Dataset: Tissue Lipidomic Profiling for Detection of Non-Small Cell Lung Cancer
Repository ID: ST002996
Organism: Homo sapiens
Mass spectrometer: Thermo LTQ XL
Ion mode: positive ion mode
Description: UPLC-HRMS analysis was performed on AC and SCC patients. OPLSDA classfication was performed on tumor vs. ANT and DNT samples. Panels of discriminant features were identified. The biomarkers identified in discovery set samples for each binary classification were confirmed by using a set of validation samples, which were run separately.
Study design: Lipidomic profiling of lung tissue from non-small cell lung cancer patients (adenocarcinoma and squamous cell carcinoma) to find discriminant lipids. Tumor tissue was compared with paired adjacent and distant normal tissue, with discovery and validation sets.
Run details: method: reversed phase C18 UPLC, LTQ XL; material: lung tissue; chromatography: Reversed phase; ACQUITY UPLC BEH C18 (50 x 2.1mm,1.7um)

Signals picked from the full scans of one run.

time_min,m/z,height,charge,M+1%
16.62,149.0218,4.3e3,-,-
16.62,121.1131,3.7e3,-,-
16.62,65.4699,2.1e3,-,-
16.66,870.7495,5.8e4,1,69
16.66,118.1216,8.3e3,-,-
16.66,256.1749,5.0e3,-,-
16.66,423.0247,4.9e3,-,-
16.66,422.3000,4.8e3,-,-
16.66,218.1396,4.7e3,-,-
16.66,197.3631,4.5e3,-,-
16.66,153.1013,3.7e3,-,-
16.66,315.8474,3.5e3,-,-
16.66,102.0937,2.9e3,-,-
16.66,755.3412,2.9e3,-,-
16.70,920.7655,3.7e4,1,68
16.70,121.1193,2.8e4,-,-
16.70,946.7792,1.4e4,1,62
16.70,428.3875,1.3e4,-,-
16.70,150.1114,4.9e3,-,-
16.70,430.2821,4.4e3,-,-
16.70,104.0697,2.9e3,-,-
16.70,130.0853,2.8e3,-,-
16.73,197.4454,2.5e4,-,-
16.73,780.7016,1.7e4,1,55
16.73,780.7122,8.8e3,-,-
16.73,384.3541,8.4e3,-,-
16.73,199.3291,6.7e3,-,-
16.73,832.7311,5.8e3,-,-
16.73,152.9461,3.9e3,-,-
16.73,53.5532,3.6e3,-,-
16.73,178.1579,3.2e3,-,-
16.73,358.3655,3.2e3,-,-
16.73,734.5633,2.9e3,-,-
16.73,122.0955,2.6e3,-,-
16.73,66.1342,2.4e3,-,-
16.77,806.7187,1.4e4,1,57
16.77,384.3376,7.5e3,-,-
16.81,714.6133,2.0e4,-,-
16.81,107.9659,7.1e3,-,-
16.81,924.7853,6.4e3,-,-
16.81,365.2413,5.8e3,-,-
16.81,833.7382,5.4e3,-,-
16.85,768.7121,9.1e3,-,-
16.85,279.1524,5.9e3,-,-
16.85,279.1508,4.9e3,-,-
16.89,88.1111,2.4e4,-,-
16.89,768.7007,1.3e4,1,58
16.89,54.1021,7.5e3,-,-
16.89,274.2756,7.3e3,-,-
16.89,54.0982,4.2e3,-,-
16.89,121.1100,3.8e3,-,-
16.89,180.0798,3.6e3,-,-
16.89,283.6431,3.5e3,-,-
16.89,65.4647,3.2e3,-,-
16.92,794.7183,3.6e4,1,49
16.92,877.7198,2.9e4,1,54
16.92,197.4488,2.7e4,-,-
16.92,279.1634,1.4e4,-,-
16.92,851.7028,1.2e4,1,54
16.92,903.7337,1.2e4,-,-
16.92,279.1660,6.2e3,-,-
16.92,166.1066,5.9e3,-,-
16.92,196.1170,5.5e3,-,-
16.92,199.1317,5.1e3,-,-
16.92,206.0881,5.0e3,-,-
16.92,186.1116,4.3e3,-,-
16.92,199.3429,4.0e3,-,-
16.92,242.1741,3.9e3,-,-
16.92,474.3052,3.7e3,-,-
16.96,922.7786,3.4e4,1,71
16.96,199.3371,1.6e4,-,-
16.96,948.7963,1.2e4,1,72
16.96,338.3444,9.3e3,-,-
16.96,176.1059,5.2e3,-,-
16.96,320.9736,2.6e3,-,-
17.00,690.6144,5.8e4,1,38
17.00,205.0871,8.6e3,-,-
17.00,102.1305,5.3e3,-,-
17.04,808.7332,2.1e4,1,58
17.04,782.7178,1.5e4,1,48
17.04,809.7509,6.9e3,-,-
17.04,288.9207,5.0e3,-,-
17.04,244.1915,4.4e3,-,-
17.08,834.7488,2.0e4,1,54
17.08,860.7657,1.0e4,-,-
17.11,924.7965,3.6e4,1,63
17.11,950.8126,6.8e3,-,-
17.11,407.3354,5.8e3,-,-
17.15,186.0442,1.4e4,-,-
17.15,429.3844,8.5e3,-,-
17.15,199.3271,7.6e3,-,-
17.15,104.1060,7.2e3,-,-
17.15,130.0853,4.6e3,-,-
17.15,174.1117,4.4e3,-,-
17.15,191.1089,3.2e3,-,-
17.19,369.3492,5.9e4,1,34
17.19,442.3968,5.3e4,1,25
17.19,392.2850,3.6e4,1,16
17.19,796.7318,3.2e4,1,54
17.19,88.1111,2.2e4,-,-
17.19,273.4927,1.9e4,-,-
17.19,796.7446,1.7e4,-,-
17.19,905.7522,1.4e4,1,84
17.19,386.3765,1.3e4,-,-
17.19,214.0904,8.1e3,-,-
17.19,315.1206,7.5e3,-,-
17.19,53.5521,7.0e3,-,-
17.19,60.4544,6.1e3,-,-
17.19,388.3957,5.9e3,-,-
17.19,68.7845,5.9e3,-,-
17.19,79.0938,5.9e3,-,-
17.19,797.3220,5.5e3,-,-
17.19,54.1087,5.2e3,-,-
17.19,54.1102,4.5e3,-,-
17.19,408.2676,4.4e3,-,-
17.19,141.1126,4.3e3,-,-
17.19,283.9351,3.6e3,-,-
17.23,197.4467,3.9e4,-,-
17.23,879.7350,3.8e4,1,60
17.23,199.3334,2.2e4,-,-
17.23,332.1472,1.9e4,-,-
17.23,853.7218,1.9e4,1,41
17.23,926.8120,1.7e4,-,-
17.23,151.0955,1.5e4,-,-
17.23,429.9094,1.4e4,-,-
17.23,197.5276,8.2e3,-,-
17.23,488.3902,7.8e3,-,-
17.23,197.3668,7.5e3,-,-
17.23,58.6177,7.3e3,-,-
17.23,189.0966,6.9e3,-,-
17.23,951.8147,6.9e3,-,-
17.23,382.3305,6.0e3,-,-
17.23,68.7860,5.7e3,-,-
17.23,524.5428,5.6e3,-,-
17.23,69.6369,5.4e3,-,-
17.23,83.0749,5.2e3,-,-
17.23,60.4561,4.9e3,-,-
17.23,282.9319,4.0e3,-,-
17.23,199.2832,3.6e3,-,-
17.26,810.7491,1.2e4,-,-
17.26,70.9355,9.3e3,-,-
17.26,102.0925,8.5e3,-,-
17.26,158.9645,5.4e3,-,-
17.26,283.5461,4.5e3,-,-
17.30,121.1245,2.1e4,-,-
17.30,149.0225,7.3e3,-,-
17.30,105.0414,7.0e3,-,-
17.34,862.7813,1.6e4,1,43
17.34,123.0542,7.5e3,-,-
17.38,836.7629,1.5e4,1,68
17.38,146.0806,6.7e3,-,-
17.42,197.4432,2.0e4,-,-
17.42,927.8156,1.5e4,1,51
17.42,107.9656,9.7e3,-,-
17.42,201.1110,5.0e3,-,-
17.45,881.7508,2.7e4,1,53
17.45,197.4382,2.3e4,-,-
17.45,442.4034,1.9e4,-,-
17.45,315.8403,5.5e3,-,-
17.45,198.1308,5.3e3,-,-
17.45,54.1122,3.1e3,-,-
17.49,824.7657,3.4e4,1,62
17.49,855.7354,1.3e4,-,-
17.49,907.7647,1.2e4,1,54
17.49,429.8912,1.0e4,-,-
17.49,176.1059,6.7e3,-,-
17.49,315.1205,5.1e3,-,-
17.49,204.1220,4.2e3,-,-
17.49,755.3423,2.9e3,-,-
17.49,200.1639,2.5e3,-,-
17.53,199.3378,1.6e4,-,-
17.53,369.3537,1.3e4,-,-
17.53,172.1518,3.7e3,-,-
17.57,369.3488,2.4e4,-,-
17.57,151.0959,9.0e3,-,-
17.57,236.1136,7.1e3,-,-
17.57,838.7785,5.7e3,-,-
17.57,864.7916,4.1e3,-,-
17.57,124.0383,3.8e3,-,-
17.57,174.1113,2.8e3,-,-
17.60,241.8102,3.9e3,-,-
17.64,218.1396,6.3e3,-,-
17.68,116.1066,2.6e3,-,-
17.72,904.8264,3.0e4,1,60
17.76,116.1427,5.9e4,-,-
17.76,158.9648,5.5e3,-,-
17.76,141.1123,3.2e3,-,-
17.80,197.4517,1.1e4,-,-
17.84,199.3415,4.2e3,-,-
